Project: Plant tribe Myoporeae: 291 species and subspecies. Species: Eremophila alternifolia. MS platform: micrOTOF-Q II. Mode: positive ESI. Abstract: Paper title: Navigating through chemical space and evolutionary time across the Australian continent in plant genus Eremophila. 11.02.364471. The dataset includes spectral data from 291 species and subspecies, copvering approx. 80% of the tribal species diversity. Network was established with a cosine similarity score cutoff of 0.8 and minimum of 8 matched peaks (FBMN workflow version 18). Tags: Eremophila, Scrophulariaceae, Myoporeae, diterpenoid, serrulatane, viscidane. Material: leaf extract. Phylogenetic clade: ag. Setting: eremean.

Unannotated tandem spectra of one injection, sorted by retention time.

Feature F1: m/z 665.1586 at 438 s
71.0499[3]
85.0281[7]
105.0181[4]
109.0273[3]
127.0386[8]
129.0540[3]
145.0489[9]
159.0269[3]
177.0389[2]
231.0503[5]
271.0611[100]
272.0648[18]
519.1112[14]
520.1136[4]

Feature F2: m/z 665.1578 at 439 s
71.0495[2]
85.0284[8]
105.0199[3]
109.0275[2]
127.0375[8]
129.0576[3]
145.0488[8]
159.0303[5]
231.0491[6]
271.0599[100]
272.0641[15]
273.0622[2]
519.1154[15]
520.1262[4]

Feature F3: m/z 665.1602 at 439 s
85.0281[6]
105.0200[2]
109.0293[3]
127.0382[6]
129.0518[3]
145.0497[8]
159.0300[3]
231.0518[5]
249.0574[2]
271.0600[100]
272.0632[16]
273.0721[3]
519.1120[15]
520.1194[4]

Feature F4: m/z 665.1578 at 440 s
85.0279[6]
105.0208[2]
109.0266[2]
127.0384[6]
129.0509[3]
145.0492[8]
159.0258[4]
231.0498[5]
271.0602[100]
272.0638[13]
273.0641[3]
519.1131[13]
520.1155[3]
521.1151[2]

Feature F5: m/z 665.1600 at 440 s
71.0479[2]
85.0288[5]
105.0171[2]
109.0269[2]
127.0399[9]
129.0540[4]
145.0504[8]
159.0284[3]
231.0524[6]
271.0607[100]
272.0644[16]
273.0648[2]
519.1150[12]
520.1150[3]

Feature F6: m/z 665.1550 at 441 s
71.0494[3]
85.0288[4]
105.0172[3]
109.0282[2]
127.0387[9]
129.0517[2]
145.0511[7]
159.0264[3]
231.0493[6]
271.0594[100]
272.0640[14]
313.0635[2]
519.1131[14]
520.1210[4]

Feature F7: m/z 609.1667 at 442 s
85.0271[10]
129.0594[13]
147.0622[5]
163.0939[4]
177.0509[5]
207.0709[8]
301.0717[100]
302.0763[18]

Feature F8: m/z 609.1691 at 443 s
71.0475[7]
85.0266[10]
117.0351[4]
145.0525[7]
147.0624[6]
207.0660[13]
208.1629[5]
301.0710[100]
302.0774[22]

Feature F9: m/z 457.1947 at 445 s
107.0860[15]
109.0684[6]
121.0972[6]
133.1007[98]
134.1049[16]
135.0823[7]
137.0961[100]
137.1651[9]
138.0974[10]
149.1317[20]
173.1283[12]
191.1434[72]
192.1441[15]
209.1512[11]

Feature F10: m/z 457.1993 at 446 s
85.0273[6]
107.0830[11]
121.1020[8]
127.0389[7]
133.1015[100]
134.1058[9]
135.0769[11]
137.0972[67]
138.0987[10]
149.1320[13]
173.1357[11]
191.1424[67]
192.1476[11]
209.1496[11]

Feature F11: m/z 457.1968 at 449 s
107.0843[13]
109.0639[4]
127.0392[4]
133.1007[100]
134.1033[15]
135.0788[8]
137.0961[71]
138.1004[9]
149.1311[14]
163.1461[4]
173.1317[4]
191.1436[77]
192.1459[9]
213.0396[4]

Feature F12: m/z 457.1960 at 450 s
105.0213[5]
107.0852[11]
121.0979[7]
133.1007[100]
134.1025[12]
135.0802[11]
137.0960[63]
138.1028[9]
149.1322[15]
163.1492[6]
173.1309[4]
191.1429[89]
192.1486[15]
209.1538[4]

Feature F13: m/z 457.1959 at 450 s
107.0875[10]
121.1004[5]
127.0366[7]
133.1012[100]
134.1033[9]
135.0812[7]
137.0966[59]
138.0991[5]
149.1316[14]
163.1464[5]
173.1336[6]
191.1418[81]
192.1455[15]
209.1553[5]

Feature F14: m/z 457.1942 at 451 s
107.0845[11]
127.0390[5]
133.1015[100]
134.1037[10]
135.0826[4]
135.1171[3]
137.0954[57]
138.0999[6]
149.1323[13]
173.1308[8]
191.1423[61]
192.1451[7]
209.1543[4]
231.0478[3]

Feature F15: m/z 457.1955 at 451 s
107.0863[5]
121.1018[4]
127.0363[5]
133.1007[100]
134.1075[8]
135.0785[6]
137.0966[53]
138.1002[5]
149.1337[7]
163.1438[4]
173.1326[7]
191.1422[70]
192.1452[12]
209.1501[8]

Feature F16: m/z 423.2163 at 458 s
69.0318[14]
81.0323[15]
83.0853[74]
85.0288[61]
87.0080[33]
97.1014[19]
99.0456[18]
105.0176[37]
109.0290[45]
127.0380[100]
145.0494[27]
157.1602[18]
175.1686[14]
231.0500[27]

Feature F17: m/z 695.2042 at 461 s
97.0321[5]
163.0738[7]
167.0300[6]
167.0654[4]
177.0556[100]
178.0555[17]
267.0824[7]
291.0844[4]
301.0625[4]
411.1404[5]
425.1132[14]
426.1085[5]
447.1463[7]
448.1742[5]

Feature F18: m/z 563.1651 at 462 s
85.0262[5]
122.0797[4]
127.0351[6]
129.0511[5]
147.0695[6]
177.0604[4]
207.0680[4]
255.0650[100]
256.0679[16]
257.0758[6]
417.1180[24]
418.0817[4]
418.1345[8]

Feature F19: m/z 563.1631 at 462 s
71.0493[5]
85.0301[6]
177.0517[9]
255.0653[100]
256.0717[16]
317.0688[9]
417.1226[36]
418.1205[18]
419.1229[9]

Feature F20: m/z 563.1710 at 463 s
85.0288[10]
105.0172[5]
141.0745[7]
255.0652[100]
256.0701[10]
417.1173[28]
418.1211[9]

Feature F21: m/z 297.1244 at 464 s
67.0527[11]
81.0650[15]
83.0484[100]
93.0735[6]
97.0687[10]
109.0248[7]
109.0642[6]
121.0628[9]
125.0579[9]
135.0707[6]
153.0513[8]
161.0687[8]
163.0351[8]
181.0481[12]

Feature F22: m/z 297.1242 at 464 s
69.0323[8]
79.0518[12]
83.0486[100]
84.0546[6]
85.0609[7]
91.0529[7]
95.0524[7]
97.0654[12]
121.0648[9]
149.0965[7]
163.0443[12]
177.0809[6]
181.0487[8]
195.0748[6]

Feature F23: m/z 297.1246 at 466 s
81.0736[12]
83.0497[100]
107.0492[10]
107.0845[8]
121.0668[9]
121.1066[7]
125.0622[16]
137.0594[7]
137.1300[9]
139.0389[8]
149.0579[15]
163.0358[9]
163.0985[7]
181.0529[10]

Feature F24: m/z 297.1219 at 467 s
69.0350[11]
83.0487[100]
91.0580[10]
93.0703[15]
97.0626[11]
105.0697[8]
107.0453[8]
111.0432[8]
121.0995[14]
125.0593[12]
135.1143[10]
149.0582[10]
163.0367[11]
181.0473[8]

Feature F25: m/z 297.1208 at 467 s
81.0712[9]
83.0492[100]
84.0514[8]
85.0732[8]
93.0690[17]
95.0513[8]
97.0665[16]
107.0503[8]
107.0840[8]
125.0612[8]
149.0634[10]
163.0425[16]
179.0670[11]
181.0475[8]

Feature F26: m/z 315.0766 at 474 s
83.0510[100]
121.0634[19]
125.0573[20]
153.0214[19]
254.0592[97]
265.0322[20]
271.0599[39]
272.0618[17]
281.0446[48]
282.0440[54]
282.0923[26]
299.0637[56]
300.0620[92]
301.0652[36]

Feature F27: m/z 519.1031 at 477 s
69.0329[7]
85.0312[10]
87.0145[8]
109.0289[9]
121.0973[8]
127.0397[34]
145.0504[6]
159.0249[8]
160.0276[6]
177.0550[7]
213.0540[7]
271.0587[100]
272.0645[18]
299.0791[7]

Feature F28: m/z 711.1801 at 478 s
147.0403[15]
163.0387[45]
325.1030[18]
393.0980[39]
411.1099[100]
412.1109[21]
427.1033[12]
429.1188[21]
495.1321[24]
513.1380[16]
531.1434[23]
675.1667[13]
693.1804[21]
694.1803[13]

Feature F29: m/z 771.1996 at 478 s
207.0651[100]
208.0668[9]
409.0907[22]
410.1060[8]
427.1043[64]
428.1108[20]
445.1124[15]
511.1203[7]
633.1669[12]
687.1789[7]
735.1969[16]
736.2848[10]
753.1918[27]
754.2064[17]

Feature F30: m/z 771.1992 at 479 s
207.0654[100]
208.0669[16]
409.0875[16]
427.1035[64]
428.1086[17]
445.1186[15]
547.1328[8]
633.1609[7]
681.1866[9]
717.1823[8]
735.1972[11]
753.1970[23]
754.2134[9]
771.2073[34]

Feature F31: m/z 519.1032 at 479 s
69.0331[9]
85.0284[15]
97.0288[4]
99.0451[5]
105.0163[5]
109.0287[12]
127.0382[23]
145.0497[9]
147.0322[4]
159.0281[10]
231.0464[3]
271.0594[100]
272.0631[25]
339.1208[3]

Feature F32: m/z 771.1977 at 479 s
175.0361[7]
207.0652[100]
208.0697[11]
409.0986[16]
427.1021[80]
428.1050[13]
445.1178[19]
511.1201[7]
547.1449[8]
687.1680[7]
717.1849[10]
735.1913[18]
753.2012[26]
754.2001[12]

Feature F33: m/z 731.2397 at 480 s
149.0966[23]
409.0958[25]
410.0934[16]
427.1048[100]
428.1125[18]
445.1168[33]
641.2092[19]
677.2230[32]
695.2376[40]
696.2343[16]
696.2982[16]
713.2343[40]
714.2383[25]
731.2469[91]

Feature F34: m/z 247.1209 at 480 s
77.0369[8]
81.0333[5]
83.0480[100]
85.0624[11]
91.0536[33]
93.0707[21]
95.0170[8]
95.0405[6]
103.0540[10]
107.0483[6]
119.0488[5]
121.0638[51]
131.0504[9]
149.0579[24]

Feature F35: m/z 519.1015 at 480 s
69.0318[8]
81.0299[10]
85.0273[15]
87.0114[6]
97.0319[8]
105.0159[6]
109.0295[8]
127.0387[38]
145.0542[7]
159.0281[16]
231.0464[9]
271.0604[100]
272.0644[21]
273.0674[5]

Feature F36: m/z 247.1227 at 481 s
83.0495[100]
84.0498[9]
85.0673[6]
91.0554[29]
93.0704[35]
95.0165[7]
103.0541[6]
107.0474[11]
109.0267[7]
119.0515[5]
119.0786[5]
121.0644[63]
122.0681[11]
149.0597[40]

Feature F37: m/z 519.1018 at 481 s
85.0277[11]
87.0073[5]
97.0268[3]
105.0172[12]
109.0259[13]
127.0379[18]
145.0484[13]
159.0282[9]
231.0576[5]
271.0607[100]
271.1510[4]
272.0639[16]
272.1305[4]
273.0990[3]

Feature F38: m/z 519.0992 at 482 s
69.0309[4]
81.0327[5]
85.0303[10]
87.0080[6]
97.0284[5]
99.0431[5]
105.0205[6]
127.0397[25]
145.0522[5]
159.0330[10]
206.0976[4]
231.0497[6]
271.0602[100]
272.0638[21]

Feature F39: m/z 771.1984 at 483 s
207.0663[100]
208.0690[9]
409.0928[19]
427.1024[67]
428.1095[15]
445.1147[25]
511.1263[10]
681.1855[9]
717.1741[12]
735.1891[21]
736.2033[8]
753.2061[29]
754.2022[16]
771.2092[39]

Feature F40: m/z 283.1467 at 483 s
79.0533[7]
81.0695[6]
83.0492[100]
84.0520[9]
91.0550[12]
93.0738[9]
95.0146[12]
107.0474[6]
107.0854[5]
121.0640[21]
135.0824[5]
149.0593[30]
150.0592[8]
163.0753[8]

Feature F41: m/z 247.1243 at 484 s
77.0377[15]
81.0349[7]
83.0489[100]
85.0627[12]
91.0536[34]
93.0703[26]
95.0087[17]
107.0448[13]
111.0085[7]
119.0507[7]
119.0825[8]
121.0655[52]
131.0502[13]
149.0598[23]

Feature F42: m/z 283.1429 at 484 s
81.0676[8]
83.0496[100]
91.0521[6]
93.0689[11]
95.0140[11]
107.0493[6]
107.0891[6]
111.0059[5]
121.0646[17]
135.0800[12]
149.0622[24]
150.0672[7]
163.0764[8]
177.0920[7]

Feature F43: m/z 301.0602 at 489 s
83.0493[100]
85.0639[29]
93.0745[17]
121.1005[16]
137.1321[19]
163.0763[20]
165.1199[18]
177.0959[19]
185.0886[22]
206.1294[18]
219.1377[15]
249.1448[20]
286.0443[97]
287.0501[19]

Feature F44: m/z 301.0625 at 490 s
81.0695[22]
83.0491[75]
85.0639[21]
125.0597[16]
137.1291[16]
163.0815[24]
177.1252[14]
185.0830[24]
205.1303[16]
219.1356[26]
249.1518[12]
285.0391[14]
286.0467[100]
287.0544[15]

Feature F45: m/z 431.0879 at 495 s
145.1026[3]
166.0937[3]
255.0646[100]
256.0703[13]
257.0824[4]
269.0850[3]
271.0582[11]

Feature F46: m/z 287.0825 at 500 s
83.0496[11]
91.0536[100]
92.0634[6]
125.0578[6]
163.0280[5]
167.0357[10]
213.0912[27]
226.0598[5]
226.1380[7]
227.0590[6]
241.0844[20]

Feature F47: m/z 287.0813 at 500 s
91.0540[100]
92.0571[14]
105.0914[3]
124.0426[3]
125.0764[3]
167.0318[13]
179.0666[5]
210.0595[3]
213.0909[30]
214.0904[3]
226.0634[14]
241.0846[16]
242.0844[3]
269.0772[5]

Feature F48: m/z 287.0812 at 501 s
91.0549[100]
92.0612[6]
111.0536[2]
117.0679[3]
167.0341[8]
210.0644[2]
213.0924[33]
214.0875[3]
226.0653[11]
240.0710[4]
241.0840[22]
242.0851[5]
253.0518[2]
269.0771[2]

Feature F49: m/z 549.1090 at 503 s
69.0366[5]
81.0351[7]
85.0265[7]
109.0258[9]
127.0393[14]
145.0517[7]
159.0321[7]
177.0618[6]
301.0735[100]
302.0750[26]
303.0889[6]

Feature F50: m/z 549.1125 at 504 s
85.0264[6]
97.0277[8]
109.0298[9]
127.0368[23]
145.0477[7]
147.0318[4]
159.0272[11]
177.0545[10]
192.0630[5]
231.0542[7]
301.0715[100]
302.0775[26]

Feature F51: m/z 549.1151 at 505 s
81.0313[6]
85.0270[13]
105.0136[5]
105.0393[4]
107.0910[5]
109.0279[5]
127.0371[12]
128.0335[4]
145.0472[15]
159.0239[7]
177.0495[5]
231.0511[5]
301.0692[100]
302.0804[20]

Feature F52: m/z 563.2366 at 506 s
134.0366[2]
151.0811[2]
177.0543[100]
178.0588[10]
195.0647[3]
207.1398[4]
248.1744[3]
321.0979[7]
339.1063[14]

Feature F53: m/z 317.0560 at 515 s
83.0487[12]
125.0648[6]
137.0282[5]
165.0566[8]
181.0383[5]
200.8980[6]
245.0391[6]
274.0516[8]
301.0251[9]
301.0626[7]
302.0423[100]
302.2126[5]
303.0529[14]

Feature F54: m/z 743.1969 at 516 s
145.0823[6]
177.0547[100]
178.0583[14]
309.0606[15]
363.1122[6]
411.0994[20]
429.1173[14]
441.0985[6]
447.1308[9]
487.0691[6]
531.1578[7]
587.1550[6]
689.1638[6]
707.2427[13]

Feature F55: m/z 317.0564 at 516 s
81.0693[2]
121.0648[3]
137.0260[3]
177.1392[2]
274.0440[5]
301.0305[4]
302.0403[100]
303.0440[14]

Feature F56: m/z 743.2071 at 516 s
177.0547[100]
178.0569[8]
309.0716[6]
411.1047[13]
412.1094[4]
429.1215[11]
429.1934[6]
447.1299[7]
477.1329[6]
495.1420[5]
587.1646[5]
617.1516[6]
689.1854[7]
725.2194[5]

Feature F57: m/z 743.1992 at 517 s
177.0558[100]
178.0567[14]
309.0669[9]
393.0952[12]
411.1064[20]
412.1131[8]
429.1158[14]
447.1320[12]
477.1162[7]
495.1354[8]
513.1316[6]
531.1465[7]
587.1462[10]
617.1757[8]

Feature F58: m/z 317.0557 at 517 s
81.0395[1]
83.0447[1]
85.0668[2]
121.0619[1]
137.0338[1]
150.0314[2]
229.0700[1]
244.2076[1]
274.0474[4]
301.0341[4]
301.9663[1]
302.0447[100]
303.0464[20]
304.0513[1]

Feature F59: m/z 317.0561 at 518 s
83.0467[2]
137.0256[1]
153.0105[1]
176.0755[1]
245.0350[2]
256.0421[1]
271.0899[1]
274.0474[3]
275.0528[1]
301.0334[4]
302.0432[100]
303.0471[16]
304.0537[2]
314.9426[1]

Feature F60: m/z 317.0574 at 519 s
95.0828[1]
109.1014[1]
121.0665[1]
137.0293[3]
228.0410[1]
229.0483[1]
245.1202[1]
274.0496[3]
288.0529[1]
301.0385[5]
302.0429[100]
302.1569[3]
303.0445[20]
304.0587[3]

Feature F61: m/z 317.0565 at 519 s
107.0829[1]
121.0631[2]
137.0227[3]
163.0443[1]
228.0391[2]
257.0647[2]
273.0429[1]
274.0459[4]
285.0394[1]
301.0365[4]
302.0436[100]
302.2003[1]
303.0443[14]
304.0431[3]

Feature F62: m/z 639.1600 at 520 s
175.0383[9]
207.0658[100]
208.0659[8]
313.0714[31]
314.0865[12]
379.0824[5]
621.1697[10]

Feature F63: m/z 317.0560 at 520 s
83.0472[2]
95.0455[1]
97.0619[1]
106.0486[1]
137.0252[2]
146.1378[1]
200.0853[1]
228.0451[2]
255.0758[1]
274.0427[6]
301.0380[4]
302.0417[100]
303.0421[17]
304.0483[2]

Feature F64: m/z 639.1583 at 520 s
207.0660[100]
208.0728[20]
313.0717[28]
314.0734[8]
621.1680[5]

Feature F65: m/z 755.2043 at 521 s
207.0659[100]
208.0681[9]
339.0932[9]
393.0994[16]
411.1097[56]
412.1165[20]
413.1143[8]
429.1174[22]
459.1324[8]
665.1806[9]
684.1985[7]
719.1981[12]
720.2035[9]
737.2009[14]

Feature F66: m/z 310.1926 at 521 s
81.0696[35]
85.0642[6]
86.0697[5]
95.0852[13]
123.1163[5]
128.0704[7]
136.0576[5]
137.1337[25]
154.0530[5]
177.0512[6]
190.1189[23]
208.1314[100]
209.1328[13]
210.1406[11]

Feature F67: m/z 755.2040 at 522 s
175.0373[9]
207.0653[100]
208.0707[17]
363.0888[8]
393.0936[17]
411.1142[59]
412.1103[22]
429.1207[22]
430.1096[9]
495.1334[11]
701.1826[11]
719.2123[13]
737.2086[14]
738.2092[10]

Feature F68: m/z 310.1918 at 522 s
81.0695[80]
82.0747[4]
85.0653[13]
95.0842[9]
128.0684[19]
137.1329[29]
138.1340[6]
165.1294[7]
190.1263[26]
206.1227[5]
208.1330[100]
209.1357[15]
249.1559[4]
274.1806[6]

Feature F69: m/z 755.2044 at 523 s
175.0376[5]
207.0657[100]
208.0732[13]
393.1051[12]
411.1090[68]
412.1095[17]
429.1171[20]
665.1783[6]
671.2152[5]
701.1804[6]
702.1989[5]
719.1996[12]
720.2089[5]
737.2037[15]

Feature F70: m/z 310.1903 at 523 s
81.0696[41]
83.0521[4]
85.0642[5]
95.0871[4]
128.0711[6]
137.1321[23]
147.1178[6]
180.1290[7]
190.1261[17]
194.1349[4]
206.2009[4]
208.1323[100]
209.1352[12]
292.2057[7]

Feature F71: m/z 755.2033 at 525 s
207.0657[100]
208.0662[11]
339.0818[6]
363.0857[5]
393.0986[13]
411.1081[57]
412.1101[16]
429.1185[20]
495.1235[7]
665.1738[6]
701.1851[8]
719.2056[15]
737.2070[11]
738.2062[8]

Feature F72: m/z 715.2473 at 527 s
149.0959[21]
393.0981[18]
411.1093[100]
412.1134[32]
429.1139[26]
631.2125[13]
643.2191[18]
661.2347[23]
662.2256[19]
679.2421[38]
680.2371[20]
697.2450[38]
697.3582[13]
698.2763[13]

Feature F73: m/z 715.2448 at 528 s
149.0978[26]
339.0880[15]
393.0963[25]
411.1071[100]
412.1106[31]
429.1202[27]
607.2378[17]
613.2142[16]
643.2270[31]
644.2174[14]
661.2285[30]
679.2308[37]
680.2436[28]
697.2566[37]

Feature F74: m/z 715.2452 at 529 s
149.0943[13]
363.0820[10]
393.0992[20]
411.1052[100]
412.1148[31]
429.1136[26]
614.2111[11]
643.2064[15]
644.2059[13]
661.2249[29]
662.2203[15]
679.2354[42]
680.2365[19]
697.2540[29]

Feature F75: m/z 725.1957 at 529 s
177.0554[100]
178.0567[13]
393.0977[24]
411.1062[79]
412.1068[14]
429.1234[20]
430.1155[8]
587.1584[9]
635.1783[7]
641.1604[7]
659.1548[7]
671.1760[13]
689.1885[17]
707.1934[14]

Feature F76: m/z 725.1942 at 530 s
145.0280[5]
177.0548[100]
178.0566[11]
363.0828[6]
393.0976[15]
411.1087[64]
412.1129[14]
429.1217[18]
495.1370[7]
641.1611[8]
671.1773[8]
689.1869[12]
707.2056[11]
708.1913[7]

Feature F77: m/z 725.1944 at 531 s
177.0544[100]
178.0606[9]
363.0907[7]
393.0976[14]
411.1067[71]
412.1078[14]
429.1194[16]
495.1345[5]
587.1543[6]
635.1707[6]
641.1662[7]
671.1760[9]
689.1950[11]
707.1965[13]

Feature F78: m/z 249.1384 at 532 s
81.0354[12]
85.0638[14]
91.0552[45]
92.0557[10]
93.0701[73]
94.0753[13]
103.0546[11]
107.0495[19]
109.0293[10]
119.0470[17]
121.0650[100]
122.0649[9]
131.0491[16]
149.0604[65]

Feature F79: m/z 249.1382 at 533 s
67.0521[7]
77.0405[23]
85.0645[19]
91.0537[38]
93.0690[46]
103.0543[14]
107.0494[14]
119.0470[14]
121.0651[100]
122.0674[8]
129.0662[6]
131.0484[16]
149.0590[57]
150.0648[8]

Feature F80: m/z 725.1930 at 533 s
177.0550[100]
178.0585[11]
363.0909[5]
393.0986[15]
411.1077[68]
412.1121[17]
429.1207[18]
430.1198[5]
495.1392[7]
587.1543[6]
641.1663[7]
671.1783[10]
689.1893[9]
707.1935[10]

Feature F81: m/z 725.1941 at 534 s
177.0547[100]
178.0572[8]
339.0894[7]
393.0968[16]
411.1076[67]
412.1094[15]
429.1183[17]
495.1305[8]
635.1716[6]
641.1772[7]
671.1719[10]
689.1888[12]
707.1920[11]
725.2040[16]

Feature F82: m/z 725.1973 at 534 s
177.0546[100]
178.0593[9]
339.0845[8]
363.0882[5]
393.0982[15]
411.1081[65]
412.1113[14]
429.1173[16]
495.1240[6]
587.1517[5]
641.1664[8]
671.1741[8]
689.1935[9]
707.1938[11]

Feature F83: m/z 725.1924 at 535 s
177.0542[100]
178.0579[6]
339.0862[7]
363.0923[5]
393.0992[17]
411.1075[65]
412.1132[12]
429.1197[14]
430.1248[6]
641.1602[8]
671.1824[8]
689.1866[10]
707.1927[12]
708.2040[5]

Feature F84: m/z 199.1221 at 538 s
77.0433[12]
79.0541[100]
81.0698[100]
83.0489[70]
91.0547[15]
93.0695[54]
94.0738[10]
95.0846[22]
97.0645[41]
107.0502[11]
107.0855[44]
125.0606[23]
135.1172[16]
153.1307[10]

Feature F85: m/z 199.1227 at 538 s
67.0522[11]
77.0395[21]
79.0535[100]
81.0694[81]
83.0488[71]
91.0541[18]
93.0700[62]
95.0853[38]
97.0655[29]
107.0494[16]
107.0851[29]
111.0799[12]
125.0594[42]
135.1164[30]

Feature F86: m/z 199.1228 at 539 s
67.0531[10]
77.0382[13]
79.0535[100]
81.0697[66]
83.0492[64]
91.0546[16]
93.0694[53]
95.0850[18]
97.0652[32]
107.0851[34]
111.0802[11]
125.0601[26]
135.1163[25]
153.1263[12]

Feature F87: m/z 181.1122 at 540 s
67.0534[13]
77.0380[40]
79.0546[100]
81.0694[65]
83.0493[23]
91.0543[24]
93.0706[51]
94.0713[9]
95.0842[19]
97.0638[39]
107.0490[13]
107.0840[30]
121.1015[10]
135.1161[10]

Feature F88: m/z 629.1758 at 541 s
119.1080[6]
147.0795[8]
149.0940[19]
167.1111[8]
216.1294[6]
261.1106[46]
262.1162[10]
287.0556[100]
288.0575[17]
307.1148[51]
308.1171[6]
325.1308[23]
343.1364[52]
344.1372[17]

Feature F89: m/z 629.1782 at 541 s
147.0825[9]
149.0967[12]
161.0950[7]
167.1051[8]
261.1130[33]
279.1266[14]
287.0539[100]
288.0551[15]
307.1224[40]
308.1190[7]
325.1324[15]
343.1403[59]
344.1447[7]
344.1677[8]

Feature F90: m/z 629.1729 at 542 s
119.0850[17]
147.0771[16]
149.1016[11]
233.1094[10]
261.1148[49]
262.1143[9]
279.1204[9]
287.0558[100]
288.0684[24]
307.1152[57]
308.1270[12]
325.1255[23]
343.1425[77]
344.1486[12]

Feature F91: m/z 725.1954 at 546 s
177.0549[100]
178.0614[10]
405.0975[17]
411.1088[15]
429.1175[63]
430.1125[18]
453.1125[11]
477.1178[24]
495.1309[35]
531.1506[11]
617.1671[20]
618.1887[11]
707.1876[25]
708.1985[10]
